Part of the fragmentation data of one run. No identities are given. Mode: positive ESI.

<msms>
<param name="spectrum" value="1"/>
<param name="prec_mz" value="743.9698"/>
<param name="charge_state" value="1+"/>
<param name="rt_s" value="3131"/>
<masses>184.055 622.904 541.171 513.762 514.942 623.880 88.097 577.815 102.030 568.251 562.757 687.074 415.378 486.502 581.840 499.154 622.555 74.028</masses>
<heights>100 27 27 26 25 25 24 24 21 19 17 17 17 15 14 13 13 13</heights>
</msms>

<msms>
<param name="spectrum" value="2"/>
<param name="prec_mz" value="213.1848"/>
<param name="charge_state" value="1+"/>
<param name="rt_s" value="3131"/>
<masses>69.010 54.955 99.021 56.946 126.008 141.071 97.020 156.820 110.920 82.967 139.007 81.028 157.156 71.053 135.010 106.971 93.038 85.026</masses>
<heights>100 74 53 48 39 36 30 26 26 22 21 21 18 18 17 17 16 15</heights>
</msms>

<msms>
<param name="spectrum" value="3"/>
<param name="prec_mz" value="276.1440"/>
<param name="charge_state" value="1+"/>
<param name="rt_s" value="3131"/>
<masses>99.030 135.031 105.033 92.934 106.036 71.020 258.163 86.085 230.104 84.916 185.073 141.014 58.953 259.160 197.902 142.140 83.007 153.148</masses>
<heights>100 89 62 61 54 52 43 40 36 33 24 23 23 23 22 21 21 21</heights>
</msms>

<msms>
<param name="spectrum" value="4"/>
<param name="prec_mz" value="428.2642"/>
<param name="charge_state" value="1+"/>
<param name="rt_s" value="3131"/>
<masses>203.114 204.084 139.128 185.083 71.072 56.949 186.040 140.155 121.032 102.093 72.095 122.063 111.152 81.095 88.101 58.003 205.008 149.063</masses>
<heights>100 67 28 28 19 14 14 13 11 6 6 6 4 4 3 3 3 3</heights>
</msms>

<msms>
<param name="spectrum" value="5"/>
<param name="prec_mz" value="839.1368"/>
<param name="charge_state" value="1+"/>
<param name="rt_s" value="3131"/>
<masses>102.132 839.140 553.997 733.604 524.896 552.878 383.453 184.017 553.594 398.036 551.487 585.936 585.399 511.945 509.868 400.399 155.056 586.242</masses>
<heights>100 27 25 13 12 10 10 9 8 8 8 7 7 7 7 7 6 6</heights>
</msms>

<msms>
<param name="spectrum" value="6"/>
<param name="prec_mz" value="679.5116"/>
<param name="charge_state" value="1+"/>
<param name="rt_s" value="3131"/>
<masses>661.409 511.288 661.901 209.163 436.369 556.062 525.503 513.949 453.294 635.480 386.937 326.942 123.121 513.002 264.305 343.392 435.154 88.025</masses>
<heights>100 36 28 24 22 22 20 19 18 18 18 16 13 12 12 12 11 11</heights>
</msms>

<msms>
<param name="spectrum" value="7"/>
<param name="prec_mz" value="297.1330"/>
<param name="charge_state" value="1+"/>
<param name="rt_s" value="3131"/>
<masses>226.086 228.188 227.035 56.894 227.791 87.947 91.021 83.052 284.332 225.052 180.957 85.072 99.034 93.011 74.938 130.084 58.922 96.990</masses>
<heights>100 86 79 77 64 51 48 47 46 42 39 38 37 36 36 34 33 32</heights>
</msms>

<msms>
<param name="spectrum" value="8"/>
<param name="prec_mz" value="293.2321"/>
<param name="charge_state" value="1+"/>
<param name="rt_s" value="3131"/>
<masses>101.139 123.116 196.959 57.049 58.991 149.036 81.026 94.991 69.033 275.285 135.093 209.039 207.161 233.166 104.950 205.101 237.261 121.056</masses>
<heights>100 91 14 13 12 8 6 6 5 5 5 4 4 4 4 4 4 4</heights>
</msms>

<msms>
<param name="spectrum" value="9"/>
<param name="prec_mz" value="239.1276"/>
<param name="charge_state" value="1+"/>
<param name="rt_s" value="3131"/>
<masses>102.081 221.133 91.067 89.069 73.032 56.971 105.010 94.953 109.103 132.994 81.047 69.076 71.054 123.125 137.137 163.022 59.924 146.040</masses>
<heights>100 55 42 34 30 27 22 12 12 12 11 11 10 10 9 9 8 7</heights>
</msms>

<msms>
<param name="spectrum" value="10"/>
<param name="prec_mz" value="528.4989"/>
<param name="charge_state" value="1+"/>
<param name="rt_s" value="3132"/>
<masses>102.114 183.947 104.096 103.035 88.096 511.293 321.273 202.237 415.161 473.352 391.790 345.966 284.854 198.778 355.871 144.932 426.273 137.109</masses>
<heights>100 35 21 18 7 6 4 3 3 3 3 3 3 2 2 2 2 2</heights>
</msms>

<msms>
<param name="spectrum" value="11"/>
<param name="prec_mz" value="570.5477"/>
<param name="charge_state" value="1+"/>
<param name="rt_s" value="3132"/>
<masses>272.259 81.017 225.175 70.949 85.004 109.119 133.068 83.019 123.091 137.098 97.111 69.050 102.110 111.037 96.076 86.084 88.120 508.421</masses>
<heights>100 91 89 87 70 61 61 53 51 40 40 38 32 27 26 25 22 21</heights>
</msms>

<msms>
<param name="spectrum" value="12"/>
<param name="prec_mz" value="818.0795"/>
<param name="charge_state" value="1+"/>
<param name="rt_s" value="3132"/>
<masses>552.987 526.882 525.959 468.827 510.832 384.785 483.680 356.674 399.948 398.800 385.147 584.971 484.777 184.037 526.358 523.874 426.870 541.829</masses>
<heights>100 51 48 37 37 36 30 26 24 18 18 17 16 16 14 14 13 13</heights>
</msms>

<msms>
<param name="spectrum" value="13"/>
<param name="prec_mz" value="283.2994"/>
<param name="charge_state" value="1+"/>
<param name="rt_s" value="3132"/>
<masses>142.027 88.086 54.902</masses>
<heights>100 36 11</heights>
</msms>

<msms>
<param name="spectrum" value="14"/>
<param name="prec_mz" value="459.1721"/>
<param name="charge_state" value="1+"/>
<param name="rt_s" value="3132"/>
<masses>224.974 299.963 148.938 166.992 238.950 221.125 225.914 222.064 240.073 73.005 299.069 296.179 285.017 281.022 91.019 281.911 226.260 295.172</masses>
<heights>100 78 72 55 45 41 40 36 30 27 24 23 22 20 17 15 13 12</heights>
</msms>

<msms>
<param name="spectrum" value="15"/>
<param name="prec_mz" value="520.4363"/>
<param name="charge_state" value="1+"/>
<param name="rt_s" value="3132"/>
<masses>184.021 88.125 104.112 264.126 300.163 166.984 502.449 299.162 502.143 86.051 74.089 60.027 225.116 152.185 148.975 212.917 485.337 238.893</masses>
<heights>100 52 47 23 20 19 18 17 15 15 14 13 12 11 11 11 10 10</heights>
</msms>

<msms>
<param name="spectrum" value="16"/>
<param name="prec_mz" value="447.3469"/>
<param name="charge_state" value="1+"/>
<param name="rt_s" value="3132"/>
<masses>148.998 150.035 71.027 361.993 84.950 102.108 72.974 166.896 224.955 360.290 361.198 88.012 360.855 168.132 307.180 226.116 86.115 359.115</masses>
<heights>100 41 28 26 15 13 11 11 9 8 7 7 7 6 5 4 4 4</heights>
</msms>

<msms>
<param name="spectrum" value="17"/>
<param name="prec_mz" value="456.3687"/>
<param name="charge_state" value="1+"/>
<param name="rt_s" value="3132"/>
<masses>102.015 88.124 74.041 357.000 356.688 359.037 314.189 284.937 284.213 325.250 103.012 59.902 58.912 68.946 366.250 400.971 377.309 277.282</masses>
<heights>100 20 9 6 6 5 4 3 3 3 2 2 2 2 2 2 2 2</heights>
</msms>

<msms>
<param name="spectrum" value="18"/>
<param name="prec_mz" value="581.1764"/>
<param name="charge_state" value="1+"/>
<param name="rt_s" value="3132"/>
<masses>412.148 507.926 465.870 381.735 423.802 382.155 353.993 416.290 549.769 411.022 465.071 481.037 397.952 305.175 197.952 438.683 197.026 380.202</masses>
<heights>100 83 73 62 58 45 41 34 34 25 25 19 19 17 16 15 15 14</heights>
</msms>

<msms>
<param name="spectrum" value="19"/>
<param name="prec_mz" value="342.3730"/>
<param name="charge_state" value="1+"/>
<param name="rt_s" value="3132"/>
<masses>57.027 85.034 73.007 71.045 99.064 99.984 83.061 102.063 90.940 103.091 54.979 72.104 326.193 73.978 325.886 153.821 268.942 97.010</masses>
<heights>100 43 33 28 24 23 17 16 14 13 12 11 10 9 7 7 7 7</heights>
</msms>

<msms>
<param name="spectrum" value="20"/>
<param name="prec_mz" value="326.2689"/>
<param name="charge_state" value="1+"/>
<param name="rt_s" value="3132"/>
<masses>241.990 58.976 57.027 183.030 71.051 117.099 121.018 284.038 83.099 226.151 228.139 85.910 44.908 89.047 225.092 186.198 308.385 265.934</masses>
<heights>100 41 15 14 11 11 9 8 8 5 5 4 4 4 4 4 3 3</heights>
</msms>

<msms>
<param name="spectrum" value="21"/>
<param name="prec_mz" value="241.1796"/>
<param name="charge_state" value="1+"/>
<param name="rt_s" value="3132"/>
<masses>102.047 56.913 105.036 83.046 55.055 68.998 223.242 185.179 71.034 85.072 152.943 212.972 94.999 222.823 99.050 114.009 107.031 93.034</masses>
<heights>100 93 59 50 45 43 34 25 25 24 23 23 21 20 18 18 17 17</heights>
</msms>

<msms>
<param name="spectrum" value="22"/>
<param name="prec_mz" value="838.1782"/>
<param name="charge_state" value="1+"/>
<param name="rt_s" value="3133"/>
<masses>102.123 553.059 584.980 483.923 385.020 510.807 183.966 525.946 468.756 356.742 103.115 426.829 227.942 578.695 442.925 425.703 702.310 584.053</masses>
<heights>100 58 38 29 25 21 21 18 16 14 11 11 10 9 9 9 7 7</heights>
</msms>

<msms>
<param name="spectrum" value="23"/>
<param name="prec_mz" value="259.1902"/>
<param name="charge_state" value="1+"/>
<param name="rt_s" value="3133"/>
<masses>123.041 111.036 128.979 54.985 100.989 175.060 199.111 156.954 149.105 99.096 160.919 109.137 135.148 203.040 95.113 241.230 217.087 163.144</masses>
<heights>100 77 73 66 63 58 56 48 41 41 41 40 35 33 32 31 31 29</heights>
</msms>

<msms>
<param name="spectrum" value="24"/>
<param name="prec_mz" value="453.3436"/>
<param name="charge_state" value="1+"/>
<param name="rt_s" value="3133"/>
<masses>102.102 435.228 336.141 417.285 208.948 88.018 210.083 100.072 408.914 95.077 436.047 203.188 303.001 299.297 68.990 223.061 315.248 226.208</masses>
<heights>100 93 35 26 21 18 18 17 13 13 13 12 11 11 10 10 10 9</heights>
</msms>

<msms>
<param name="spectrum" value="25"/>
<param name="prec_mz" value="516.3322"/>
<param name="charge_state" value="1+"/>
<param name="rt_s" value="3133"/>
<masses>102.102 89.041 355.258 327.150 119.096 127.085 415.036 284.266 155.191 421.980 498.080 291.071 282.982 281.138 95.004 318.181 84.911 212.204</masses>
<heights>100 12 9 7 5 5 4 3 3 3 3 3 3 2 2 2 2 2</heights>
</msms>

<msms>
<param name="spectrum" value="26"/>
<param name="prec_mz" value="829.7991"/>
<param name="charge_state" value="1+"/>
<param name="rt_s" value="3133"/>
<masses>570.638 184.038 523.425 523.805 86.083 788.875 81.042 603.028 97.104 264.860 624.777 426.043 225.014 646.294 505.839 646.677 538.705 125.077</masses>
<heights>100 41 29 7 7 6 5 5 5 5 4 4 4 3 3 3 3 3</heights>
</msms>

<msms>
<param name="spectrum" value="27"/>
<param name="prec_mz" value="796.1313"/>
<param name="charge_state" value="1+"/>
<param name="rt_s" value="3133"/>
<masses>103.081 184.097 501.129 334.901 513.852 403.886 529.118 354.805 555.901 587.020 157.026 430.506 695.768 514.800 462.122 376.080 635.903 547.754</masses>
<heights>100 56 42 38 37 32 30 28 27 25 24 23 21 20 19 19 19 19</heights>
</msms>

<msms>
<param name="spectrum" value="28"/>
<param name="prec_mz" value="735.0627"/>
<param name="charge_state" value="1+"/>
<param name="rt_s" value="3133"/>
<masses>102.135 509.005 550.993 183.898 466.737 523.807 440.720 481.796 551.307 510.142 103.044 398.818 511.954 382.964 581.935 482.709 527.780 88.102</masses>
<heights>100 57 37 27 27 19 17 12 12 11 11 10 10 10 10 9 9 9</heights>
</msms>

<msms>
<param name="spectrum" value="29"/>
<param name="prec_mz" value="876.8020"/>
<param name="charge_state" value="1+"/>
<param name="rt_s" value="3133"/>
<masses>579.521 184.075 605.665 577.511 604.569 578.517 102.027 265.323 800.921 576.501 843.790 264.889 95.078 606.690 267.106 729.562 604.986 341.279</masses>
<heights>100 83 59 53 36 31 10 8 8 8 7 7 7 7 6 6 6 6</heights>
</msms>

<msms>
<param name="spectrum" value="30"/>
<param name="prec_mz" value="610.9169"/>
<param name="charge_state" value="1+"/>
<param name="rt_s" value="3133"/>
<masses>356.108 355.051 285.080 239.041 610.913 299.094 220.982 91.007 468.847 221.973 300.002 514.752 298.772 378.802 240.150 441.946 384.678 510.620</masses>
<heights>100 31 25 18 18 16 14 12 11 11 10 9 9 8 8 7 7 7</heights>
</msms>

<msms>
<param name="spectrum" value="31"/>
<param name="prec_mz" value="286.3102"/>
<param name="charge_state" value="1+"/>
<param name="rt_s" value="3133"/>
<masses>56.961 85.034 141.946 153.008 241.093 144.012 98.954 83.002 184.129 80.979 143.079 226.217 251.244 228.789 68.999 105.130 139.074 244.009</masses>
<heights>100 45 43 38 37 35 31 29 26 20 19 19 18 17 14 14 13 13</heights>
</msms>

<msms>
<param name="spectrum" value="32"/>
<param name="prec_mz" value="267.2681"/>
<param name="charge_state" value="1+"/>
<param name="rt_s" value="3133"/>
<masses>56.991 109.090 81.104 98.981 95.029 147.099 123.113 83.119 151.107 133.082 249.278 137.097 71.097 103.127 120.948 119.072 165.053 149.068</masses>
<heights>100 27 20 19 19 18 18 18 18 14 14 13 13 12 12 12 10 10</heights>
</msms>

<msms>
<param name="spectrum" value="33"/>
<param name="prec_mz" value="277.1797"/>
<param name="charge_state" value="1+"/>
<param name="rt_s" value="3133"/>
<masses>236.240 222.229 232.026 56.968 221.861 187.028 71.924 218.004 161.029 171.990 260.161 203.120 216.002 123.895 205.027 165.013 158.091 176.049</masses>
<heights>100 56 55 39 31 28 28 23 23 21 19 18 17 17 16 16 15 15</heights>
</msms>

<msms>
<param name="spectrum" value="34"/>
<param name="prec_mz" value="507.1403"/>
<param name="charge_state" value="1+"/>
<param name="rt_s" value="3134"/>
<masses>381.686 122.993 423.711 88.082 353.987 479.782 490.232 102.122 424.108 124.102 411.806 491.358 270.899 461.984 380.699 464.070 446.372 452.014</masses>
<heights>100 71 25 21 20 18 17 15 15 11 10 8 7 6 6 6 5 5</heights>
</msms>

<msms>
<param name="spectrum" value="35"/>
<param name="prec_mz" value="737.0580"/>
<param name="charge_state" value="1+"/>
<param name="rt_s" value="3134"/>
<masses>553.912 511.994 88.069 384.836 469.934 103.121 585.915 73.956 510.982 660.164 385.683 483.930 505.939 558.817 442.740 526.781 426.899 513.584</masses>
<heights>100 55 52 42 38 35 31 27 26 26 24 24 23 22 20 18 16 15</heights>
</msms>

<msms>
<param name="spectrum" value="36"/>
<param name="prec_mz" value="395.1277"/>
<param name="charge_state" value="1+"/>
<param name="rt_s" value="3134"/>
<masses>225.201 121.002 301.287 224.900 335.113 97.132 69.005 353.001 56.940 99.066 361.655 289.194 88.908 367.153 360.354 123.057 239.125 102.119</masses>
<heights>100 84 50 36 36 34 31 27 27 23 20 19 16 16 15 15 15 15</heights>
</msms>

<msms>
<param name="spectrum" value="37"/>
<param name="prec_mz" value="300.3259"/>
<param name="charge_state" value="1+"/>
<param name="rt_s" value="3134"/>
<masses>57.041 282.157 82.968 283.938 111.119 239.926 89.106 68.879 95.055 247.165 282.735 258.265 155.083 141.024 125.036 137.035 240.298 121.122</masses>
<heights>100 55 41 37 25 25 20 20 20 18 17 16 15 15 14 14 14 13</heights>
</msms>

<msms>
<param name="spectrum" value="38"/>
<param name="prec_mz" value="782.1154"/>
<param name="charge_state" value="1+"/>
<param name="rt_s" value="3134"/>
<masses>184.032 552.959 584.993 426.853 86.054 510.943 525.888 468.970 558.016 468.570 482.771 599.554 441.831 588.890 384.867 606.622 526.342 400.876</masses>
<heights>100 23 9 7 5 5 4 3 3 2 2 2 2 2 2 1 1 1</heights>
</msms>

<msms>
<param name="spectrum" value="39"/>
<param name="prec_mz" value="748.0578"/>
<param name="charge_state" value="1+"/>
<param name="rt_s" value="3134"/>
<masses>88.035 624.997 515.594 543.179 384.436 458.954 624.598 605.798 514.957 388.779 619.101 669.990 509.424 618.757 262.225 465.845 530.021 190.896</masses>
<heights>100 13 10 7 7 6 6 5 5 5 5 5 4 4 4 3 3 3</heights>
</msms>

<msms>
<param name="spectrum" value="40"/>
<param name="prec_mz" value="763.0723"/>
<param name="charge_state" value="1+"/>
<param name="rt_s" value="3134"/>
<masses>286.169 419.006 566.397 301.131 481.177 484.917 590.637 299.970 620.138 577.566 593.155 505.945 515.187 499.913 633.129 398.412 619.504 521.090</masses>
<heights>100 100 85 82 60 59 58 58 52 51 50 50 46 46 44 44 44 43</heights>
</msms>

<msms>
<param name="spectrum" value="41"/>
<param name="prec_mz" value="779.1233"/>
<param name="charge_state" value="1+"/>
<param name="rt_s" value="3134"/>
<masses>87.991 102.095 581.972 549.777 608.869 512.900 719.004 517.915 102.991 429.859 429.412 609.391 471.753 544.872 550.177 525.005 500.059 523.306</masses>
<heights>100 42 32 31 30 30 29 26 17 17 16 15 15 14 14 13 13 13</heights>
</msms>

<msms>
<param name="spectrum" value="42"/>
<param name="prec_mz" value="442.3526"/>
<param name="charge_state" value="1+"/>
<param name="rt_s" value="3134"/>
<masses>88.081 99.040 59.004 102.046 99.971 373.043 117.067 353.199 59.918 284.742 352.783 103.108 351.969 425.361 135.131 400.691 382.286 356.844</masses>
<heights>100 35 26 23 10 8 8 7 7 6 5 4 4 4 4 3 3 3</heights>
</msms>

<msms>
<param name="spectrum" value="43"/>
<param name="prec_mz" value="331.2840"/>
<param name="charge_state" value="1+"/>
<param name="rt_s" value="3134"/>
<masses>99.045 57.004 313.284 270.999 91.020 81.018 149.000 95.070 85.021 71.001 109.012 123.111 73.085 83.085 107.975 229.046 88.070 191.172</masses>
<heights>100 19 18 16 12 11 9 9 8 8 8 8 7 7 7 7 6 6</heights>
</msms>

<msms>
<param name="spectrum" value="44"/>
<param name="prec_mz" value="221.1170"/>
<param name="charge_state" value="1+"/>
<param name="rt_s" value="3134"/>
<masses>91.074 73.038 92.014 74.067 180.003 162.083 176.106 92.949 86.990 165.892 88.066 152.055 138.011 74.945 179.156 148.079 164.937 78.935</masses>
<heights>100 98 65 58 11 10 9 7 7 7 7 6 5 4 4 4 3 3</heights>
</msms>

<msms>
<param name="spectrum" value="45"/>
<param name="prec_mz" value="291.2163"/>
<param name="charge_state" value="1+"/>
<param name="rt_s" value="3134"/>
<masses>121.003 56.991 105.121 123.077 196.898 133.134 179.188 95.112 273.063 221.252 59.025 81.104 97.021 230.986 160.945 213.073 137.039 109.121</masses>
<heights>100 40 32 23 21 18 17 17 16 16 14 13 13 12 10 10 9 9</heights>
</msms>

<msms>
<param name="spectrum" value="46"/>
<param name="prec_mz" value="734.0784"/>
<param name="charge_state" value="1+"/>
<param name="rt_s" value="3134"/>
<masses>102.110 184.045 74.047 88.083 426.809 543.002 467.760 583.629 453.895 550.014 423.802 510.883 386.819 468.881 382.315 469.787 513.825 613.889</masses>
<heights>100 32 27 19 16 12 12 11 11 11 11 11 9 9 8 8 8 8</heights>
</msms>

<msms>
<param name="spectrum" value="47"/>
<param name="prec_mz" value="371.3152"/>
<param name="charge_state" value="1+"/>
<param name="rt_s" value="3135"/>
<masses>91.046 287.096 73.050 357.028 305.072 129.072 147.031 286.781 93.028 91.983 284.949 147.977 302.848 355.071 102.125 303.171 286.235 148.966</masses>
<heights>100 46 45 44 38 37 30 23 19 18 17 17 16 15 13 13 13 12</heights>
</msms>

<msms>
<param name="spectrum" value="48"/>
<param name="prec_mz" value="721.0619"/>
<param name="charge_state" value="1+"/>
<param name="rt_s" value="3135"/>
<masses>88.111 552.115 442.742 516.050 358.301 597.801 470.862 146.987 662.214 515.004 426.942 84.103 597.244 398.130 443.876 399.844 660.888 625.636</masses>
<heights>100 13 10 10 7 7 7 6 6 6 6 6 6 6 6 6 6 6</heights>
</msms>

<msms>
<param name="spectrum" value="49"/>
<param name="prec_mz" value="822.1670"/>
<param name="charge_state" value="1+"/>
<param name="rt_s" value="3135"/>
<masses>550.976 184.043 102.031 523.934 551.338 307.082 524.287 770.875 570.070 508.412 413.359 472.679 583.334 657.338 621.101 354.782 780.271 123.067</masses>
<heights>100 55 54 34 27 24 22 21 21 17 16 15 15 15 13 13 13 12</heights>
</msms>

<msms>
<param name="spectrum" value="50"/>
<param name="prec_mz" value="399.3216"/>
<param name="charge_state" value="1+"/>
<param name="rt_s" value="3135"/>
<masses>199.052 56.992 101.012 111.079 83.097 88.073 71.013 371.816 54.945 129.017 299.109 85.049 142.970 147.050 357.666 212.936 358.074 102.052</masses>
<heights>100 67 53 47 45 41 33 30 30 29 27 24 24 15 14 13 13 12</heights>
</msms>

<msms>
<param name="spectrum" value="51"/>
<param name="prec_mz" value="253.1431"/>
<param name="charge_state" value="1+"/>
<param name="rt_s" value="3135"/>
<masses>197.144 98.994 56.960 141.045 179.082 68.936 123.020 81.045 83.006 151.079 97.015 228.953 159.032 66.969 109.109 211.194 137.079 236.171</masses>
<heights>100 85 80 48 41 31 26 26 25 23 22 21 21 19 18 18 17 16</heights>
</msms>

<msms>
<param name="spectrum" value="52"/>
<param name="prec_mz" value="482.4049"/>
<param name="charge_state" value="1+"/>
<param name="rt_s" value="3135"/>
<masses>133.081 283.119 88.978 398.779 70.962 370.650 177.141 142.002 224.899 299.368 400.242 184.013 95.096 302.232 427.073 440.679 312.997 56.941</masses>
<heights>100 91 63 56 40 33 30 28 18 17 16 16 15 15 15 15 14 13</heights>
</msms>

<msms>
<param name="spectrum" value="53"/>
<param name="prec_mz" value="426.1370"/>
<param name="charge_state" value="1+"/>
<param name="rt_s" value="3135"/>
<masses>203.078 185.021 139.069 71.053 121.113 57.046 356.765 384.770 157.051 81.017 96.994 167.052 69.056 149.123 203.807 111.084 93.106 131.169</masses>
<heights>100 32 29 15 12 11 10 3 3 3 3 2 2 2 2 2 1 1</heights>
</msms>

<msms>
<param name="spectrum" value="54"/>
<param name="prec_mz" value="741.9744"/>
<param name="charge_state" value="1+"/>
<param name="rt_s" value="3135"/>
<masses>618.959 509.818 536.936 494.778 452.809 410.936 467.785 524.135 426.150 508.979 481.820 510.914 699.792 510.463 397.743 466.867 184.084 576.204</masses>
<heights>100 97 95 67 30 25 19 14 14 12 12 10 10 10 10 9 8 8</heights>
</msms>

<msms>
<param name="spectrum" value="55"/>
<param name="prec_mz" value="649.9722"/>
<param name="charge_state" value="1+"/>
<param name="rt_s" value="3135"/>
<masses>549.968 507.880 465.850 522.863 399.679 539.908 398.931 423.789 511.806 396.694 442.510 497.604 582.070 550.463 456.884 482.084 480.792 369.214</masses>
<heights>100 95 87 51 47 43 40 38 32 32 27 25 22 21 20 19 19 18</heights>
</msms>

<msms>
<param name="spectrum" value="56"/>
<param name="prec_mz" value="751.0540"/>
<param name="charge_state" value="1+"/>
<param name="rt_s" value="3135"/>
<masses>88.085 102.070 440.843 325.742 554.549 370.063 539.851 467.261 567.133 398.887 621.648 354.723 383.075 424.811 271.871 691.460 357.198 482.941</masses>
<heights>100 73 15 7 6 6 5 5 5 5 5 4 4 4 4 4 4 4</heights>
</msms>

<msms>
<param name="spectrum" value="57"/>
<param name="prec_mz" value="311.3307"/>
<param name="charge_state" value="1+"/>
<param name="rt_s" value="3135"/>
<masses>239.050 221.067 225.022 72.932 91.044 56.975 227.022 69.069 82.961 238.260 97.129 85.001 149.029 71.070 54.981 95.123 101.078 229.002</masses>
<heights>100 78 37 22 18 9 6 5 5 4 4 3 3 2 2 2 2 2</heights>
</msms>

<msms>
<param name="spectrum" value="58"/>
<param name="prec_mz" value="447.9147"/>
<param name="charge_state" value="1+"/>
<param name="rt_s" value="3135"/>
<masses>99.000 362.055 208.894 361.006 210.964 320.887 318.927 148.823 73.070 74.970 149.129 167.000 344.013 70.893 141.981 225.997 327.752 430.849</masses>
<heights>100 62 56 47 34 29 26 20 18 16 13 12 11 9 9 9 8 8</heights>
</msms>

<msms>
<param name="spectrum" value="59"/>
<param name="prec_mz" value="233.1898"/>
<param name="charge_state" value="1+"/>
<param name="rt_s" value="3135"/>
<masses>57.028 173.161 59.041 191.205 187.032 178.004 69.037 55.063 149.146 130.939 135.120 95.030 104.999 215.101 80.985 118.924 156.925 159.206</masses>
<heights>100 62 51 47 43 37 33 32 29 27 26 26 23 23 22 21 21 20</heights>
</msms>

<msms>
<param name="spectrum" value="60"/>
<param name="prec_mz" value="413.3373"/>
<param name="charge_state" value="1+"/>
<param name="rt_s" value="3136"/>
<masses>102.111 111.063 128.980 295.080 101.068 85.111 71.057 147.031 203.127 58.964 123.096 102.923 357.952 133.121 283.086 294.205 255.139 293.033</masses>
<heights>100 20 15 14 14 9 8 7 7 7 7 7 6 5 5 4 4 4</heights>
</msms>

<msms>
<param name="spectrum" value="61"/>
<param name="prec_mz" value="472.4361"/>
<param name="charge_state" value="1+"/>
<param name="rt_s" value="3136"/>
<masses>356.656 74.083 388.761 374.281 357.031 149.021 454.359 403.058 134.139 89.058 384.461 255.074 105.917 104.945 344.394 340.856 398.404 416.706</masses>
<heights>100 26 26 25 21 18 17 16 16 16 15 15 15 14 13 13 13 13</heights>
</msms>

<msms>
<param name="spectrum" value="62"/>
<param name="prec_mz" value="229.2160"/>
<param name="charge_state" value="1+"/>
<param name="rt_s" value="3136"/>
<masses>100.028 87.996 115.094 114.101 55.035 150.947 95.070 56.926 105.024 83.104 123.044 72.938 70.996 97.047 142.000 169.041 100.958 121.022</masses>
<heights>100 12 11 11 10 8 7 6 6 6 4 4 4 4 4 3 3 3</heights>
</msms>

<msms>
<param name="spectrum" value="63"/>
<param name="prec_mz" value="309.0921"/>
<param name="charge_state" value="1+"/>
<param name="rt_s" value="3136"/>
<masses>58.917 123.007 56.920 117.081 213.150 81.022 249.134 245.138 291.156 147.147 83.061 189.136 212.825 109.032 133.114 164.958 139.071 223.124</masses>
<heights>100 25 15 10 4 4 3 3 2 2 2 2 2 2 2 2 2 2</heights>
</msms>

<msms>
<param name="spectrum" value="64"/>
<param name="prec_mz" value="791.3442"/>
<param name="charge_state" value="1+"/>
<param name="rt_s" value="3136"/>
<masses>184.044 102.053 315.249 314.200 775.123 223.205 651.813 120.997 507.127 775.531 287.063 447.096 409.082 636.779 533.777 329.037 718.589 580.893</masses>
<heights>100 51 28 21 16 12 12 11 10 10 8 8 7 7 6 6 6 6</heights>
</msms>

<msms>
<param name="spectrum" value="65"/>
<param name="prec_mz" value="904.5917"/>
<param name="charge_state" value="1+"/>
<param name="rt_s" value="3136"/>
<masses>605.551 627.655 605.933 603.557 602.561 604.029 604.537 887.418 338.170 701.620 265.261 120.954 408.399 577.851 627.078 494.507 317.057 121.991</masses>
<heights>100 45 40 36 19 14 13 13 13 12 11 11 10 9 9 8 8 8</heights>
</msms>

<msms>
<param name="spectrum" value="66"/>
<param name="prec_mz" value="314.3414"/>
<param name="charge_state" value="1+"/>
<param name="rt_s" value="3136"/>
<masses>90.988 225.141 54.933 92.078 81.028 148.980 149.918 99.021 153.061 56.980 79.078 226.071 71.073 97.081 68.951 85.045 111.061 100.045</masses>
<heights>100 97 89 55 53 44 29 12 7 7 6 4 3 3 2 2 2 2</heights>
</msms>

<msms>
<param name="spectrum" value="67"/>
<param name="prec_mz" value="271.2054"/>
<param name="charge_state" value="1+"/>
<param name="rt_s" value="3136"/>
<masses>142.030 88.044 228.900 130.117 56.900 253.122 71.080 98.964 68.999 85.033 97.128 121.129 197.080 123.143 81.041 210.988 100.095 147.062</masses>
<heights>100 83 48 40 29 28 22 21 19 18 18 16 15 14 13 12 11 11</heights>
</msms>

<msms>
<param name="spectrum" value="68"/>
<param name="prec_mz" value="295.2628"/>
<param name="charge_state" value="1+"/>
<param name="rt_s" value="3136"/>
<masses>224.985 73.054 91.016 227.040 56.974 221.104 249.257 203.095 119.020 179.159 229.022 193.131 151.025 97.056 74.896 95.031 58.959 137.070</masses>
<heights>100 23 21 15 8 3 2 1 1 1 1 1 1 1 1 1 1 1</heights>
</msms>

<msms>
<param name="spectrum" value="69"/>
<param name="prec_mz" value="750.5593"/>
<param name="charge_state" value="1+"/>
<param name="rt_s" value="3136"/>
<masses>183.956 88.108 392.331 361.317 102.112 86.074 81.102 120.883 716.900 119.087 95.071 513.650 124.958 611.523 590.207 265.257 407.357 552.852</masses>
<heights>100 10 6 5 5 4 3 3 3 2 2 2 2 2 2 2 2 2</heights>
</msms>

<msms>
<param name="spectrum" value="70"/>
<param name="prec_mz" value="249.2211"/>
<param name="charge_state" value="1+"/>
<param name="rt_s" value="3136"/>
<masses>161.039 56.980 193.075 118.108 133.069 147.025 175.130 58.988 149.080 121.135 95.071 188.995 163.001 109.085 159.983 203.089 119.087 115.093</masses>
<heights>100 100 86 66 34 26 24 21 19 17 17 15 15 14 14 12 12 10</heights>
</msms>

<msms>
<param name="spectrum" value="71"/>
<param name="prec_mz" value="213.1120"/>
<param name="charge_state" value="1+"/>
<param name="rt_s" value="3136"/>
<masses>57.004 69.002 99.002 54.915 111.003 126.010 83.004 88.118 97.115 156.852 185.061 195.126 67.074 171.094 140.919 80.947 113.081 127.075</masses>
<heights>100 86 65 57 51 34 32 28 25 22 21 21 20 20 19 19 19 19</heights>
</msms>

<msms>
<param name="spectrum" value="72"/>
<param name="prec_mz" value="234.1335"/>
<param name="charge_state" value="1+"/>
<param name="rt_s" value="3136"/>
<masses>173.009 217.007 155.062 111.132 178.060 101.020 199.022 147.104 54.990 83.034 56.921 89.061 129.041 205.955 99.016 159.941 215.807 120.931</masses>
<heights>100 90 84 69 18 17 15 14 14 13 11 10 9 5 4 4 3 3</heights>
</msms>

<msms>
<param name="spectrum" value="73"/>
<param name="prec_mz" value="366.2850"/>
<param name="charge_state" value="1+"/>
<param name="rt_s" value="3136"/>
<masses>56.893 101.033 58.969 97.104 157.080 264.170 81.038 320.106 349.195 102.041 284.232 142.110 189.109 262.004 250.858 286.991 110.962 115.088</masses>
<heights>100 97 58 38 31 27 26 24 23 21 19 18 18 17 16 16 16 16</heights>
</msms>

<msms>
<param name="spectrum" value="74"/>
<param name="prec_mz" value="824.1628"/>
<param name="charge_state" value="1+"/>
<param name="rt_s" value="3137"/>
<masses>553.024 102.109 88.064 584.741 511.104 526.014 384.700 774.466 426.762 552.673 468.791 526.391 397.674 441.778 552.104 704.483 553.573 569.012</masses>
<heights>100 98 68 55 29 26 23 22 22 21 21 17 16 15 15 15 14 14</heights>
</msms>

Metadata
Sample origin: Homo sapiens
MS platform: Orbitrap Eclipse
Sample: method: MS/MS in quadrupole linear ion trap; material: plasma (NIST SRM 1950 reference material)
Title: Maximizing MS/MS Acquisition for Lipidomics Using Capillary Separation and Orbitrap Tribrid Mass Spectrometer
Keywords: lipidomics, nanoLC, tribrid instrument
